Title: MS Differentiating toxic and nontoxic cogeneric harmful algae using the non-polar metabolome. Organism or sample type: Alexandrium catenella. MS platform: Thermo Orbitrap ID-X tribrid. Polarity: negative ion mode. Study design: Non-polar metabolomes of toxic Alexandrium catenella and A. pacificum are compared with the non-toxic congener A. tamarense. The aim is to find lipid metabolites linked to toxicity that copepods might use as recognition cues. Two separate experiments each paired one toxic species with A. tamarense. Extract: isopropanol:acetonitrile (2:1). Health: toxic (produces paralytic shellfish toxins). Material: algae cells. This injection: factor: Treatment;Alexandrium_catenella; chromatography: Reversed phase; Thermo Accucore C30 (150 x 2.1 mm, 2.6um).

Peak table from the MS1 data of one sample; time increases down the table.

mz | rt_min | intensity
172.830 | 6.65 | 1.4e5
168.836 | 6.65 | 1.3e5
399.009 | 6.65 | 1.1e5
463.023 | 6.65 | 9.7e4
685.562 | 6.65 | 9.5e4
1451.901 | 6.65 | 9.4e4
1099.747 | 6.65 | 4.6e5
1073.731 | 6.65 | 3.3e5
695.547 | 6.65 | 1.7e5
987.715 | 6.65 | 1.2e5
898.692 | 6.65 | 1.1e5
1150.766 | 6.65 | 9.5e4
825.662 | 6.66 | 4.0e5
1256.809 | 6.66 | 2.7e5
1192.862 | 6.66 | 1.7e5
1268.843 | 6.66 | 1.0e5
997.731 | 6.66 | 8.7e4
197.808 | 6.67 | 5.5e5
195.811 | 6.67 | 3.8e5
199.805 | 6.67 | 3.7e5
1079.714 | 6.67 | 1.7e5
1051.746 | 6.67 | 1.5e5
1151.778 | 6.68 | 1.6e5
937.699 | 6.68 | 1.2e5
1211.689 | 6.68 | 1.1e5
481.030 | 6.68 | 9.2e4
641.044 | 6.68 | 8.4e4
1049.731 | 6.69 | 1.6e5
173.435 | 6.69 | 1.3e5
1476.830 | 6.69 | 1.2e5
975.682 | 6.70 | 4.8e5
1039.747 | 6.70 | 3.0e5
1319.842 | 6.70 | 1.0e5
671.034 | 6.70 | 8.8e4
1987.435 | 6.71 | 1.7e5
963.715 | 6.71 | 1.4e5
1065.763 | 6.71 | 1.2e5
1092.695 | 6.72 | 1.1e5
1015.737 | 6.72 | 1.0e5
401.005 | 6.72 | 9.8e4
319.002 | 6.72 | 9.8e4
896.686 | 6.72 | 9.2e4
946.692 | 6.73 | 4.7e5
1031.789 | 6.73 | 1.3e5
897.688 | 6.73 | 8.5e4
995.720 | 6.74 | 4.4e5
1021.736 | 6.74 | 3.8e5
1047.751 | 6.74 | 2.2e5
967.725 | 6.74 | 1.5e5
609.557 | 6.74 | 1.0e5
627.560 | 6.74 | 9.7e4
465.018 | 6.75 | 1.3e5
1093.699 | 6.75 | 1.0e5
899.663 | 6.75 | 9.5e4
1003.713 | 6.76 | 3.0e5
903.636 | 6.76 | 2.5e5
997.736 | 6.76 | 2.0e5
901.549 | 6.77 | 3.7e5
720.371 | 6.77 | 3.1e5
1143.734 | 6.77 | 1.4e5
856.689 | 6.77 | 1.2e5
1396.872 | 6.77 | 8.9e4
1101.761 | 6.77 | 4.6e5
887.699 | 6.77 | 4.0e5
861.683 | 6.77 | 1.7e5
593.082 | 6.77 | 1.1e5
1543.387 | 6.78 | 3.2e5
248.961 | 6.78 | 1.4e5
939.715 | 6.78 | 1.1e5
1001.710 | 6.79 | 2.9e5
959.641 | 6.79 | 1.9e5
959.740 | 6.80 | 1.2e5
1059.820 | 6.80 | 9.9e4
1045.804 | 6.81 | 1.8e5
975.715 | 6.81 | 1.3e5
1026.754 | 6.82 | 1.6e5
1208.842 | 6.82 | 9.6e4
1161.739 | 6.82 | 9.5e4
921.704 | 6.83 | 1.9e5
1219.765 | 6.83 | 1.5e5
965.731 | 6.83 | 1.5e5
399.009 | 6.83 | 1.2e5
1261.737 | 6.83 | 9.4e4
1157.752 | 6.83 | 8.7e4
947.720 | 6.84 | 2.8e5
1023.773 | 6.84 | 2.0e5
717.713 | 6.84 | 1.8e5
1372.910 | 6.84 | 1.7e5
977.710 | 6.84 | 1.6e5
967.725 | 6.84 | 1.5e5
998.739 | 6.84 | 1.3e5
1071.820 | 6.84 | 1.2e5
1234.858 | 6.84 | 1.1e5
523.511 | 6.84 | 9.2e4
368.998 | 6.84 | 8.3e4
684.547 | 6.85 | 5.2e5
1013.731 | 6.85 | 3.9e5
1020.608 | 6.85 | 2.3e5
711.559 | 6.85 | 1.7e5
467.448 | 6.85 | 1.4e5
1093.718 | 6.85 | 1.2e5
1625.100 | 6.85 | 1.1e5
531.011 | 6.85 | 9.4e4
779.641 | 6.85 | 8.9e4
293.176 | 6.86 | 4.7e5
1617.404 | 6.86 | 3.8e5
231.932 | 6.86 | 2.4e5
983.540 | 6.86 | 2.4e5
1183.768 | 6.86 | 2.2e5
1119.735 | 6.86 | 1.8e5
1236.852 | 6.86 | 1.6e5
805.657 | 6.86 | 1.5e5
481.463 | 6.86 | 1.2e5
882.704 | 6.86 | 8.9e4
609.037 | 6.86 | 8.5e4
1220.893 | 6.87 | 3.4e5
917.652 | 6.87 | 2.7e5
607.578 | 6.87 | 2.4e5
1171.732 | 6.87 | 1.4e5
1191.783 | 6.87 | 1.3e5
431.014 | 6.87 | 1.1e5
1222.858 | 6.88 | 2.7e5
926.723 | 6.88 | 1.2e5
1029.731 | 6.89 | 4.0e5
1006.757 | 6.89 | 2.5e5
931.668 | 6.89 | 1.6e5
1077.762 | 6.89 | 4.1e5
1003.713 | 6.89 | 3.5e5
1106.789 | 6.89 | 1.8e5
1415.996 | 6.89 | 1.0e5
765.625 | 6.89 | 9.9e4
1278.844 | 6.92 | 1.5e5
915.729 | 6.92 | 8.4e4
728.641 | 6.93 | 2.7e5
1691.425 | 6.93 | 2.4e5
869.559 | 6.93 | 2.1e5
853.693 | 6.93 | 1.7e5
991.746 | 6.93 | 1.4e5
1059.820 | 6.93 | 1.1e5
919.640 | 6.93 | 1.0e5
159.975 | 6.93 | 1.0e5
1226.844 | 6.93 | 9.1e4
383.014 | 6.93 | 9.0e4
1564.996 | 6.93 | 8.9e4
1083.765 | 6.93 | 8.9e4
1304.861 | 6.94 | 3.0e5
1435.853 | 6.94 | 2.0e5
405.071 | 6.94 | 1.7e5
1032.737 | 6.94 | 1.3e5
509.495 | 6.94 | 1.2e5
1191.867 | 6.94 | 1.1e5
213.015 | 6.94 | 8.8e4
927.694 | 6.95 | 2.8e5
241.011 | 6.95 | 1.1e5
944.684 | 6.95 | 9.2e4
495.479 | 6.96 | 1.5e5
1563.992 | 6.96 | 9.9e4
351.008 | 6.97 | 9.2e4
1314.993 | 6.97 | 8.4e4
884.720 | 6.98 | 1.6e5
943.681 | 6.98 | 1.4e5
1003.746 | 6.98 | 1.2e5
331.002 | 6.98 | 8.7e4
248.961 | 6.99 | 4.2e5
1073.836 | 6.99 | 1.5e5
451.002 | 6.99 | 9.6e4
463.003 | 6.99 | 9.1e4
1432.953 | 6.99 | 8.6e4
593.082 | 7.00 | 1.7e5
316.948 | 7.00 | 8.9e4
1029.762 | 7.00 | 8.6e4
767.599 | 7.01 | 3.0e5
1765.443 | 7.01 | 1.6e5
368.999 | 7.01 | 1.1e5
1537.901 | 7.01 | 2.1e5
341.145 | 7.01 | 1.8e5
351.008 | 7.01 | 8.8e4
369.035 | 7.01 | 8.8e4
919.667 | 7.02 | 2.5e5
993.762 | 7.02 | 2.4e5
1121.750 | 7.02 | 2.1e5
967.746 | 7.02 | 1.4e5
356.998 | 7.02 | 8.7e4
1244.950 | 7.03 | 1.1e5
665.620 | 7.03 | 1.1e5
945.683 | 7.04 | 2.4e5
748.403 | 7.04 | 2.2e5
981.741 | 7.04 | 1.2e5
975.751 | 7.05 | 2.0e5
1185.783 | 7.05 | 1.9e5
173.435 | 7.05 | 9.4e4
1379.896 | 7.06 | 2.5e5
1696.152 | 7.06 | 1.4e5
1437.869 | 7.06 | 1.1e5
949.736 | 7.06 | 9.4e4
1839.462 | 7.07 | 1.5e5
1173.781 | 7.07 | 1.3e5
1231.841 | 7.08 | 3.4e5
1215.888 | 7.08 | 1.5e5
1273.812 | 7.08 | 1.4e5
